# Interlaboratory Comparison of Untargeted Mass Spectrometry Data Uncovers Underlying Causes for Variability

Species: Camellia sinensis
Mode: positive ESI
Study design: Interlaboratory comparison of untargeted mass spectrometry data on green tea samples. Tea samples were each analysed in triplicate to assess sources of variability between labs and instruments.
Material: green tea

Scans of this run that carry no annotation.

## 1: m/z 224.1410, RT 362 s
[79.0548]=91 | [93.0704]=439 | [94.0739]=41 | [100.1134]=79 | [101.9499]=187 | [119.0502]=45 | [121.0648]=286 | [165.0552]=999 | [166.0598]=130

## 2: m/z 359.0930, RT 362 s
[88.0751]=110 | [99.0431]=70 | [157.1015]=58 | [181.0604]=72 | [211.1338]=87 | [229.0656]=90 | [236.8507]=107 | [238.1291]=63 | [240.0601]=85 | [256.2520]=85 | [262.0919]=72 | [262.9650]=70 | [296.2314]=83 | [313.0363]=98 | [317.1802]=92 | [317.8631]=116 | [322.0613]=112 | [322.7336]=62 | [326.0415]=63 | [328.0587]=742 | [329.0697]=142 | [344.0501]=999 | [344.9980]=77 | [345.0482]=67 | [345.0792]=73 | [354.1320]=141

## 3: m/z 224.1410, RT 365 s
[60.0821]=41 | [79.0557]=76 | [93.0706]=326 | [100.1127]=52 | [101.9497]=165 | [121.0654]=350 | [165.0554]=999 | [166.0586]=136

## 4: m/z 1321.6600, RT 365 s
[111.0457]=229 | [131.0460]=346 | [131.0548]=299 | [191.1812]=289 | [235.1396]=261 | [259.0791]=249 | [263.0931]=200 | [279.1039]=320 | [279.1176]=219 | [307.0871]=464 | [323.0888]=237 | [339.0957]=653 | [419.3308]=816 | [420.3455]=261 | [467.1468]=275 | [468.3665]=218 | [480.3486]=344 | [497.3556]=215 | [529.3473]=203 | [537.3060]=198 | [537.3723]=999 | [538.3655]=218 | [555.3757]=460 | [555.4039]=445 | [556.3850]=396 | [627.3966]=347 | [628.4106]=223 | [731.4391]=318

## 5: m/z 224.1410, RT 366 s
[79.0550]=72 | [93.0712]=301 | [101.9499]=154 | [109.1014]=51 | [121.0651]=363 | [143.1220]=41 | [165.0545]=999 | [166.0603]=102 | [175.1499]=64 | [182.9603]=42

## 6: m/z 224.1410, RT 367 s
[79.0546]=70 | [93.0711]=303 | [100.1138]=58 | [101.9502]=175 | [121.0660]=180 | [165.0552]=999 | [166.0586]=103

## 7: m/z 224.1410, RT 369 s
[79.0543]=67 | [91.0538]=57 | [93.0701]=293 | [100.1121]=68 | [101.9503]=158 | [119.0488]=54 | [121.0653]=283 | [165.0551]=999 | [166.0578]=91

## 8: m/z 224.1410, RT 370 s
[60.0804]=47 | [79.0563]=74 | [93.0702]=295 | [100.1128]=57 | [101.9505]=181 | [121.0657]=246 | [165.0548]=999 | [166.0581]=102

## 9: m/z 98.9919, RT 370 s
[80.9746]=999

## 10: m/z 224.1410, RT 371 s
[79.0551]=76 | [91.0542]=43 | [93.0708]=362 | [100.1129]=70 | [101.9500]=160 | [121.0658]=274 | [165.0555]=999 | [166.0586]=95

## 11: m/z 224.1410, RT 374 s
[79.0540]=83 | [93.0700]=327 | [101.9511]=116 | [119.0497]=83 | [121.0656]=231 | [165.0556]=999 | [166.0584]=116

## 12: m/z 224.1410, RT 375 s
[58.0644]=59 | [79.0536]=61 | [93.0706]=290 | [100.1129]=54 | [101.9498]=164 | [119.0501]=66 | [121.0657]=256 | [165.0553]=999 | [166.0581]=97

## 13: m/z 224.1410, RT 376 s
[79.0552]=83 | [93.0707]=305 | [101.9508]=132 | [121.0654]=249 | [165.0556]=999 | [166.0570]=110

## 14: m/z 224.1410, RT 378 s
[79.0541]=68 | [91.0554]=46 | [93.0700]=300 | [100.1102]=47 | [101.9492]=129 | [121.0661]=284 | [165.0548]=999 | [166.0593]=108

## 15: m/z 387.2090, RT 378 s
[175.0160]=116 | [231.0788]=56 | [275.0689]=86 | [331.1306]=999 | [332.1342]=198

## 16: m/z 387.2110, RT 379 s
[105.0703]=72 | [175.0167]=95 | [231.0771]=50 | [275.0687]=80 | [331.1306]=999 | [332.1349]=155

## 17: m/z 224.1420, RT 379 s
[79.0548]=74 | [93.0704]=269 | [101.9505]=156 | [119.0508]=57 | [121.0655]=306 | [165.0548]=999 | [166.0598]=119

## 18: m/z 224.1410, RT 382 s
[79.0550]=110 | [93.0703]=314 | [100.1124]=49 | [101.9506]=197 | [121.0644]=262 | [165.0547]=999 | [166.0580]=90

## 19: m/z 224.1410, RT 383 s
[58.0648]=67 | [79.0524]=66 | [93.0702]=316 | [100.1131]=49 | [101.9509]=217 | [119.0490]=45 | [121.0654]=342 | [165.0553]=999 | [166.0595]=146

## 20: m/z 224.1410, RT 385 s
[79.0552]=99 | [93.0697]=230 | [100.1107]=55 | [101.9501]=192 | [119.0489]=46 | [121.0653]=320 | [165.0553]=999 | [166.0601]=76

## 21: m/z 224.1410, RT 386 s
[58.0652]=49 | [60.0804]=42 | [79.0546]=61 | [93.0704]=338 | [94.0735]=53 | [100.1112]=51 | [101.9515]=163 | [119.0490]=45 | [121.0654]=347 | [165.0552]=999 | [166.0592]=114

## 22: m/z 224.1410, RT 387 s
[79.0548]=64 | [91.0550]=41 | [93.0704]=344 | [100.1091]=51 | [101.9501]=197 | [121.0664]=294 | [165.0550]=999 | [166.0602]=116

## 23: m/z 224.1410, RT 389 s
[60.0812]=44 | [79.0552]=83 | [93.0707]=289 | [101.9510]=176 | [121.0655]=244 | [165.0547]=999 | [166.0605]=86

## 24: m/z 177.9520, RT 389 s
[56.9651]=46 | [97.9908]=74 | [98.9617]=999 | [98.9861]=347 | [137.9634]=47 | [139.9896]=67 | [163.1129]=45 | [169.9161]=42

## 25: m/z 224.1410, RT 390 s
[79.0552]=100 | [93.0705]=268 | [100.1126]=61 | [101.9508]=144 | [121.0661]=248 | [165.0553]=999 | [166.0576]=107

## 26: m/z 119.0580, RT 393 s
[59.0713]=46 | [77.0389]=95 | [91.0556]=999 | [92.0552]=106 | [93.0698]=63

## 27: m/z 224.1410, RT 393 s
[58.0657]=53 | [79.0552]=107 | [93.0700]=311 | [94.0724]=40 | [100.1116]=63 | [101.9499]=121 | [121.0656]=336 | [165.0556]=999 | [166.0605]=83

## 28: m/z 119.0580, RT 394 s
[58.0643]=120 | [59.0728]=182 | [61.0070]=83 | [64.8860]=46 | [70.0109]=54 | [77.0380]=396 | [91.0523]=999 | [91.0605]=356 | [92.0467]=43 | [92.0575]=114 | [93.0677]=94 | [93.0761]=52 | [103.9937]=65 | [109.0667]=58 | [117.0770]=128

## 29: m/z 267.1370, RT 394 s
[113.0605]=47 | [119.0497]=999 | [120.0516]=104 | [137.0600]=78

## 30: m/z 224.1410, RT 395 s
[79.0540]=64 | [93.0705]=329 | [100.1137]=44 | [101.9504]=220 | [121.0647]=432 | [138.9676]=41 | [165.0553]=999 | [166.0597]=108

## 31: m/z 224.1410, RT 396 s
[79.0537]=64 | [93.0704]=320 | [100.1114]=76 | [101.9502]=172 | [121.0653]=233 | [165.0553]=999 | [166.0589]=98

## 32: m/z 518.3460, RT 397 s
[104.1080]=608 | [184.0740]=999 | [185.0785]=77 | [500.3149]=253 | [501.3171]=71

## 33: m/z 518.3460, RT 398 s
[104.1081]=661 | [184.0740]=999 | [185.0768]=61 | [500.3136]=270 | [501.3239]=44

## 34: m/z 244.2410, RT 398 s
[62.0601]=796 | [71.0853]=80 | [85.1006]=109 | [95.0867]=202 | [109.1033]=114 | [124.0883]=114 | [183.1747]=194 | [226.2173]=223 | [227.2010]=999 | [228.2035]=132

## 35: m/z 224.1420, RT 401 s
[58.0655]=42 | [79.0543]=52 | [93.0699]=327 | [94.0730]=41 | [100.1138]=40 | [101.9499]=146 | [121.0655]=296 | [165.0554]=999 | [166.0588]=90

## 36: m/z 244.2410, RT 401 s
[62.0601]=607 | [64.0620]=83 | [71.0836]=190 | [95.0859]=94 | [109.1023]=189 | [116.9498]=90 | [120.0809]=159 | [124.0869]=999 | [131.0829]=95 | [134.0931]=85 | [142.0820]=85 | [144.8842]=97 | [147.0336]=157 | [148.9548]=141 | [149.0925]=88 | [161.9747]=210 | [162.1013]=108 | [164.9296]=120 | [165.9151]=154 | [183.1640]=122 | [203.9205]=96 | [205.1439]=88 | [206.1466]=95 | [217.1578]=90 | [226.1918]=141 | [227.2010]=441 | [228.2007]=187 | [244.2420]=110

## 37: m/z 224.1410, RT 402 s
[79.0556]=62 | [93.0699]=319 | [101.9502]=190 | [119.0493]=55 | [121.0651]=370 | [165.0558]=999 | [166.0584]=109

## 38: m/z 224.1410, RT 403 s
[58.0637]=51 | [79.0542]=49 | [93.0707]=268 | [101.9503]=128 | [121.0655]=226 | [122.0705]=43 | [141.9353]=40 | [165.0550]=999 | [166.0576]=70

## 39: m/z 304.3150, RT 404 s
[91.0546]=408 | [139.0397]=299 | [212.2373]=999 | [213.2380]=110

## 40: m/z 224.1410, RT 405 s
[79.0545]=75 | [93.0706]=305 | [100.1118]=41 | [101.9499]=152 | [121.0658]=265 | [165.0548]=999 | [166.0599]=101 | [182.9614]=41

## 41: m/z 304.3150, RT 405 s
[91.0546]=522 | [139.0409]=261 | [140.9252]=82 | [181.0558]=55 | [212.2387]=999 | [213.2420]=115 | [223.9714]=44

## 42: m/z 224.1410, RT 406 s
[79.0540]=91 | [93.0701]=235 | [101.9504]=103 | [121.0655]=327 | [138.9714]=40 | [165.0550]=999 | [166.0577]=89

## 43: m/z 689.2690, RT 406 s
[149.0241]=66 | [155.0712]=673 | [173.0837]=92 | [193.0483]=215 | [217.1090]=378 | [237.0778]=513 | [238.0895]=53 | [262.9074]=57 | [385.1022]=47 | [398.8327]=65 | [409.1388]=82 | [429.1135]=54 | [429.1325]=69 | [430.1339]=63 | [442.9217]=44 | [473.1432]=227 | [474.1526]=48 | [493.0924]=60 | [557.1793]=54 | [601.1930]=166 | [602.2107]=62 | [611.2248]=67 | [630.3275]=46 | [645.2167]=999 | [646.1821]=50 | [646.2175]=231 | [646.2549]=65 | [647.2346]=67

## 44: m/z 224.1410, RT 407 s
[79.0554]=97 | [91.0548]=44 | [93.0703]=300 | [100.1126]=48 | [101.9503]=167 | [119.0493]=49 | [121.0643]=335 | [137.9633]=45 | [141.9379]=42 | [165.0553]=999 | [166.0616]=83

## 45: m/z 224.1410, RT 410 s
[58.0653]=51 | [79.0542]=97 | [93.0703]=256 | [101.9506]=183 | [121.0662]=255 | [165.0550]=999 | [166.0581]=97

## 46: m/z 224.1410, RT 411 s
[58.0678]=46 | [79.0542]=50 | [93.0698]=314 | [100.1134]=42 | [101.9506]=161 | [121.0652]=283 | [165.0550]=999 | [166.0594]=88

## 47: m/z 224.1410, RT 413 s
[58.0649]=56 | [79.0554]=106 | [93.0703]=292 | [101.9493]=182 | [121.0654]=282 | [137.9639]=48 | [165.0550]=999 | [166.0589]=119

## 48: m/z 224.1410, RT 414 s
[79.0548]=90 | [93.0708]=302 | [101.9506]=178 | [119.0489]=42 | [121.0652]=352 | [165.0554]=999 | [166.0591]=108

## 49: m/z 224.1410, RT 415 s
[79.0539]=64 | [93.0704]=288 | [101.9498]=187 | [119.0498]=65 | [121.0653]=288 | [122.0675]=71 | [138.9743]=42 | [165.0550]=999 | [166.0570]=112

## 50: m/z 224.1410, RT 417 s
[79.0548]=65 | [93.0707]=284 | [100.1127]=64 | [101.9496]=206 | [121.0658]=351 | [141.9353]=58 | [165.0559]=999 | [166.0560]=122 | [207.0323]=76

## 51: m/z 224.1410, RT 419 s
[79.0533]=76 | [93.0708]=328 | [101.9512]=146 | [121.0657]=263 | [122.0669]=57 | [165.0555]=999 | [166.0587]=60 | [182.9602]=42
